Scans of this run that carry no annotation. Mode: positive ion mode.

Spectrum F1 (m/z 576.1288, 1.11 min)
Peak m/z  height
174.0215  14
192.0329  18
210.0425  37
218.0103  44
228.0545  28
236.0210  66
237.0242  6
254.0321  100
255.0390  8
272.0441  35
273.0362  6
287.1013  45
288.1027  16
309.0879  19
309.1407  8
311.1515  6
312.0460  6
327.1026  31
328.1023  8
345.1135  21
353.0773  6
358.0635  10
371.0877  14
383.0834  7
397.0691  44
398.0782  10
415.0810  45
416.0804  23

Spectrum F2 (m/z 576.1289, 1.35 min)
Peak m/z  height
130.0482  7
174.0209  14
192.0328  27
210.0423  32
218.0119  34
228.0546  28
236.0231  54
237.0251  5
254.0327  100
255.0358  15
265.1178  5
272.0449  28
273.0456  4
287.0995  12
309.0904  13
310.0834  5
327.1023  34
328.1077  6
339.0917  8
345.1127  21
353.0818  9
358.0610  6
371.0920  9
383.0832  10
397.0702  50
398.0758  10
415.0796  64
416.0848  20

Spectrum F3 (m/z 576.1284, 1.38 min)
Peak m/z  height
130.0489  8
174.0225  15
181.0699  4
192.0324  25
210.0425  44
218.0104  38
228.0530  27
236.0217  57
237.0260  9
254.0326  100
255.0358  10
272.0437  27
273.0457  6
287.0994  10
309.0862  7
327.1030  30
328.1023  4
345.1126  22
346.1121  4
353.0792  6
358.0602  6
371.0898  12
383.0806  13
397.0705  54
398.0737  13
415.0804  79
416.0844  22
417.0803  5

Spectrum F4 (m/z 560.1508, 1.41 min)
Peak m/z  height
105.0329  3
118.0643  15
166.0859  4
202.0456  8
265.1172  2
287.0984  6
293.1107  14
294.1134  6
295.1012  50
296.1026  8
297.1156  2
311.1212  32
312.1238  12
313.1246  5
329.1339  63
330.1359  17
331.1365  9
337.0975  3
339.0902  57
340.0950  9
355.1120  5
381.0919  12
382.1000  4
383.0824  100
384.0841  14
385.0868  3
399.1028  8
400.1040  3

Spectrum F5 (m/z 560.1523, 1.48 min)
Peak m/z  height
105.0307  4
118.0638  15
120.0798  2
166.0868  7
202.0478  26
203.0479  3
287.0996  8
293.1140  15
294.1170  7
295.1025  49
296.1064  8
311.1240  31
312.1264  6
313.1248  5
329.1335  52
330.1362  19
331.1340  13
337.1010  3
339.0914  47
340.0957  9
355.1128  3
356.1119  3
381.0908  10
383.0811  100
384.0849  15
399.1023  6
400.1059  4
401.1006  3

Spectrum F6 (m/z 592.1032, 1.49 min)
Peak m/z  height
118.0638  8
130.0497  3
206.9978  2
208.0036  5
219.0196  2
225.0077  2
226.0148  4
232.9846  31
234.9772  2
268.0397  5
282.0452  3
286.0519  5
287.1002  5
310.0399  3
323.0592  7
324.0650  3
325.0629  100
326.0655  22
326.1129  2
327.0618  2
327.1354  3
328.0514  7
340.0514  3
341.0560  4
343.0728  18
344.0741  4
413.0392  8
414.0436  2

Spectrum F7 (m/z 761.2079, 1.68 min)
Peak m/z  height
232.9845  7
233.9869  2
265.1144  5
270.0799  2
287.0993  100
288.1014  20
309.0804  18
310.0844  3
568.1747  2

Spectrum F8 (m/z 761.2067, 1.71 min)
Peak m/z  height
232.9850  8
281.0829  2
287.0997  100
288.1017  14
309.0818  17
310.0845  5
311.0873  2

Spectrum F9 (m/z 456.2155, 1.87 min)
Peak m/z  height
97.0653  7
115.0742  20
175.0778  100
176.0776  8
177.0741  6
192.1049  16
265.1145  7
273.0689  5
278.1364  6
287.0981  7

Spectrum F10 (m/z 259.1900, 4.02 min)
Peak m/z  height
79.0540  5
81.0689  2
91.0547  2
95.0837  2
105.0689  2
107.0838  2
114.1268  22
119.0823  2
121.0622  2
121.0988  3
131.0847  4
133.1006  3
135.1168  5
145.1011  4
152.0605  11
153.0635  24
156.1365  3
160.1328  4
163.1106  2
165.0698  7
166.0735  19
167.0843  58
168.0882  100
169.0923  9
177.0924  2
181.1222  1
199.0719  1
205.1205  2

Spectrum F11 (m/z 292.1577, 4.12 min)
Peak m/z  height
69.0691  2
77.0061  2
93.0691  3
95.0864  2
107.0842  2
109.0994  3
115.0534  40
116.0567  6
117.0675  2
122.0261  2
132.0804  2
133.0983  2
135.0455  2
135.1144  2
143.0483  45
143.0886  2
144.0521  5
145.0605  2
150.0915  2
151.1110  2
153.1265  3
159.0429  10
171.0434  29
172.0463  3
173.0586  9
201.0542  100
202.0576  12
203.0611  2

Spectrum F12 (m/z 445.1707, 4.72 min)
Peak m/z  height
81.0688  2
95.0841  2
107.0838  3
121.1007  6
123.1164  3
135.1178  2
139.0415  2
147.0788  3
147.1150  4
152.0691  3
153.0548  3
157.0843  2
165.0900  2
180.0998  10
209.1168  100
210.1197  16
211.1198  2
233.1916  4
251.1261  12
251.1964  3
252.1311  3
275.1269  3
276.1294  2
347.2193  2
349.1258  3
367.1421  4
409.1543  2
443.2244  2

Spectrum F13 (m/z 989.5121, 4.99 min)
Peak m/z  height
121.1002  3
193.1226  1
255.2114  5
273.2206  19
274.2223  3
301.2157  13
302.2198  4
319.2265  100
320.2302  21
321.2334  2
337.2355  2
477.2558  2
491.2639  1
494.2861  2
619.4379  1
637.4444  1

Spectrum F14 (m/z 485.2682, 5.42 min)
Peak m/z  height
85.0257  2
102.0917  3
103.0387  4
162.1111  100
163.1148  12
190.0184  2
278.1565  2
324.1612  6
325.1613  2
342.1719  2
426.1939  13
427.2002  3

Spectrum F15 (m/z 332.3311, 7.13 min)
Peak m/z  height
91.0531  65
240.2688  100
241.2705  14
332.3322  90

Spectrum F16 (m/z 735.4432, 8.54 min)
Peak m/z  height
184.0735  21
421.2270  5
735.4451  100

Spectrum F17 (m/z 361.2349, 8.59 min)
Peak m/z  height
135.1134  3
149.0231  10
361.2345  100

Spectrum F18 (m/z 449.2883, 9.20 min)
Peak m/z  height
114.0642  20
449.2857  100

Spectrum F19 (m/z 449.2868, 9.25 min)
Peak m/z  height
114.0674  11
186.0827  5
209.0788  6
337.1560  5
449.2885  100

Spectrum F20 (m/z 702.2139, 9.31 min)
Peak m/z  height
73.0477  12
167.0557  7
184.0721  44
209.0788  7
223.0636  45
224.0620  8
225.0437  23
226.0440  8
281.0530  19
285.0068  35
286.0060  8
287.0096  7
297.0861  14
299.0616  52
300.0609  11
301.0597  7
341.0189  13
355.0692  100
356.0701  25
357.0674  22
359.0264  41
360.0305  8
371.1001  27
372.1020  6
373.0951  8
429.0865  18
430.0955  11
445.1201  8

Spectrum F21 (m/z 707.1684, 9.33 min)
Peak m/z  height
114.0671  6
123.0410  6
153.0468  4
184.0737  100
185.0786  4
193.0841  5
195.0984  6
197.0823  8
223.0676  6
295.1586  5
300.0696  8
353.1575  5
355.0742  6
356.0718  5
357.0686  6
358.0637  7
361.0275  6
373.0922  4
387.1689  5
431.0881  6
705.3392  4
707.1696  88

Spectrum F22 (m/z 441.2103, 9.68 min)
Peak m/z  height
89.0580  62
114.0659  43
121.0621  36
123.0394  64
165.0903  100
181.0788  33
193.0838  34
197.0834  45
209.0782  45
223.0918  76
233.1895  41
237.1060  34
251.1177  48

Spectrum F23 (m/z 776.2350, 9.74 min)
Peak m/z  height
73.0463  5
149.0444  7
167.0566  7
223.0632  28
225.0430  10
239.0950  8
281.0508  14
285.0092  24
286.0093  7
297.0843  10
299.0614  43
300.0626  14
301.0586  11
341.0189  10
355.0696  100
356.0700  34
357.0703  19
359.0269  34
360.0298  8
361.0261  8
371.1027  30
372.1022  11
373.0847  6
415.0394  6
429.0898  18
430.0868  11
431.0859  7
445.1209  5

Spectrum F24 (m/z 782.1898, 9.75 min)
Peak m/z  height
123.0420  6
146.9784  5
181.0796  5
184.0739  19
197.0836  6
225.0611  6
355.0703  12
357.0661  18
358.0633  7
361.0279  5
373.0907  6
374.1027  5
599.5013  5
600.5001  4
782.1887  100

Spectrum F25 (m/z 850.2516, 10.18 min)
Peak m/z  height
73.0470  6
149.0446  12
167.0543  4
223.0622  18
225.0431  9
239.0970  7
266.9995  7
281.0541  12
285.0096  21
286.0083  6
299.0613  37
300.0590  7
301.0573  7
341.0169  12
355.0687  100
356.0714  29
357.0674  21
358.0675  6
359.0293  30
360.0273  12
361.0276  7
371.1026  29
372.0981  11
373.0876  6
415.0305  5
429.0851  22
430.0821  5
445.1200  14

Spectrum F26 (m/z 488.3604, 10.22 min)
Peak m/z  height
99.0427  14
114.0649  19
121.0623  20
123.0387  31
125.0204  26
165.0934  33
183.1007  21
197.0787  24
209.0758  21
211.0919  23
277.2187  26
359.2062  17
488.3659  100

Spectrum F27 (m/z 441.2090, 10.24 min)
Peak m/z  height
121.0619  100
123.0390  86
133.0853  58
137.0591  43
137.0951  31
151.0988  41
181.0823  79
183.0636  48
197.0801  28
205.0822  31
209.0755  57
233.1879  61
237.1153  38
237.1488  30
255.1194  59
267.1201  48
271.1171  30
295.1502  28
315.1764  58

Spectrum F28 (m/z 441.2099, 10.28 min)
Peak m/z  height
89.0611  30
121.0640  43
123.0407  73
125.0194  37
133.0862  50
135.1152  26
137.0562  45
147.0799  34
165.0910  100
181.0784  66
183.0612  64
193.0790  32
195.1011  31
207.0629  26
207.0913  30
209.0801  31
233.1918  52
237.1098  85
251.1256  34
255.1215  32
267.1233  30
277.2173  26
295.1570  31
315.1829  50
381.1837  27
441.2151  30

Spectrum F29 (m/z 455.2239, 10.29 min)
Peak m/z  height
109.1008  33
121.0646  33
123.0402  100
139.0722  27
163.0760  36
179.0693  30
179.1017  55
181.0848  52
209.0748  33
267.1164  36
323.1409  30
453.2119  48
455.2206  34

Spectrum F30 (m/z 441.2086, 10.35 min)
Peak m/z  height
89.0594  93
97.0646  38
114.0655  44
121.0619  78
123.0391  100
133.0868  70
135.0804  40
137.0582  48
164.0785  46
165.0900  93
177.1119  37
179.0676  47
181.0821  30
193.0844  46
209.0815  45
223.0869  32
239.1512  46
251.1248  64
255.1247  35
267.1181  38
269.1355  32
277.2131  47
315.1809  84
439.2279  34

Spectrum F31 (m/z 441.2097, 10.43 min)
Peak m/z  height
89.0589  59
109.1019  52
121.0640  100
133.0865  45
135.0414  31
165.0896  65
177.1239  32
179.0682  38
181.0819  52
183.1010  32
193.0849  64
209.1161  36
233.1911  62
237.1087  46
239.1482  66
253.1049  47
277.2112  53
315.1772  54

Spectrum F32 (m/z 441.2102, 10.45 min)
Peak m/z  height
89.0594  80
114.0639  65
121.0647  45
123.0419  100
165.0894  44
181.0832  53
195.1000  53
195.1208  48
197.0804  49
209.0808  45
223.0905  40
225.1076  66
233.1889  90
237.1113  43
239.0889  37
251.1225  35
315.1839  53
439.2242  36

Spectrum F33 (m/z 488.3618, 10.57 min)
Peak m/z  height
123.0401  29
123.0825  19
137.0596  24
171.1145  20
177.1081  28
209.0796  29
488.3619  100

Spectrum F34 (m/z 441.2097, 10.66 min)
Peak m/z  height
89.0588  81
114.0652  33
121.0641  100
123.0383  37
133.0856  100
165.0918  79
181.0828  64
195.0964  34
197.0806  35
207.0958  39
209.0787  46
233.1881  70
237.1109  54
251.0935  42
251.1251  39
267.1186  43
315.1727  50
439.2329  36

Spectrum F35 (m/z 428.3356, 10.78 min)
Peak m/z  height
121.0617  64
123.0408  100
137.0959  62
235.1286  66
425.2866  92
426.3020  83

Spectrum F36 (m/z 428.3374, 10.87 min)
Peak m/z  height
165.0513  56
223.0922  62
426.2866  100

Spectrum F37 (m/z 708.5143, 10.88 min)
Peak m/z  height
123.0401  6
181.0827  6
209.0789  3
253.1033  4
329.1193  4
383.1550  4
439.2024  16
495.2672  61
496.2709  23
497.2687  6
551.3289  96
552.3356  29
553.3300  6
607.3935  100
608.3943  43
609.3987  8
663.4554  84
664.4608  30
665.4636  6
705.3658  4
705.5081  5
708.5096  29

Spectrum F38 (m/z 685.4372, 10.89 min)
Peak m/z  height
123.0409  1
133.0835  1
137.0530  1
209.0785  1
221.1127  1
309.1297  1
496.2673  1
497.2548  1
553.3401  1
554.3445  1
609.3995  2
665.4555  2
683.3295  1
683.6116  1
685.4376  100

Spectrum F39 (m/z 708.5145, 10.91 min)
Peak m/z  height
363.1719  1
383.1449  3
384.1474  1
439.2039  13
440.2070  3
495.2672  80
496.2702  26
497.2707  5
551.3296  98
552.3335  35
553.3354  7
554.3367  1
607.3936  100
608.3965  38
609.3998  7
663.4565  79
664.4588  32
665.4648  10
666.4674  1
708.5150  24

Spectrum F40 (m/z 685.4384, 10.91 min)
Peak m/z  height
496.2734  1
497.2731  1
552.3337  1
553.3350  2
609.3994  1
665.4641  1
685.4379  100

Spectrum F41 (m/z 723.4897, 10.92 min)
Peak m/z  height
383.1388  1
439.2037  8
440.2054  2
495.2669  47
496.2711  15
497.2755  2
551.3302  54
552.3334  20
553.3372  4
607.3933  53
608.3977  21
609.4010  4
663.4556  34
664.4606  14
665.4644  4
685.4388  100
686.4421  31
687.4442  3

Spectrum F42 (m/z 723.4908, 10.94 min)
Peak m/z  height
60.0818  1
123.0431  1
223.0924  1
439.2066  7
440.2101  2
495.2671  41
496.2712  13
497.2730  2
551.3310  44
552.3361  17
553.3392  4
607.3925  40
608.3994  17
609.4003  3
663.4591  22
664.4612  12
665.4638  2
685.4382  100
686.4420  31
687.4431  4
703.4354  1

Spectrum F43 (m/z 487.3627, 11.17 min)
Peak m/z  height
114.0679  4
123.0386  5
181.0837  6
485.3529  4
487.3638  100

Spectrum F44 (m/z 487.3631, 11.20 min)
Peak m/z  height
119.0835  5
123.0405  8
133.0888  6
209.0685  5
485.3453  5
487.3633  100

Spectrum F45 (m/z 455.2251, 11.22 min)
Peak m/z  height
99.0467  43
114.0644  45
123.0412  100
139.0727  42
179.0663  41
181.0856  62
193.0835  46
195.1046  51
209.0812  74
221.1137  60
239.1488  50

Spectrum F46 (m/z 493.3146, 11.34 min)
Peak m/z  height
137.0601  7
209.0804  8
235.1292  6
491.3338  5
493.3141  100

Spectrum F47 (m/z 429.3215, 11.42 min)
Peak m/z  height
179.1109  4
209.0771  6
255.1199  5
429.3202  100

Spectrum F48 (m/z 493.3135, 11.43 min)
Peak m/z  height
133.0878  6
237.1031  5
391.2873  5
491.2346  5
491.3209  9
493.3155  100

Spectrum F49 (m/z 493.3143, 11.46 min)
Peak m/z  height
123.0391  9
193.0816  6
209.0777  6
251.1218  5
283.1767  7
321.1682  4
491.3189  6
493.3129  100

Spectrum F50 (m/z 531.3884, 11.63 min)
Peak m/z  height
89.0607  6
123.0407  6
181.0814  5
209.0790  6
529.3715  7
531.3880  100

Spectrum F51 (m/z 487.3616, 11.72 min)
Peak m/z  height
196.1062  4
233.1913  5
485.3146  5
487.3617  100

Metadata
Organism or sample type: Homo sapiens
Mass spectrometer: maXis
Material: urine
Treatment: flash freeze
Title: Urine Storage Study 5.16.22
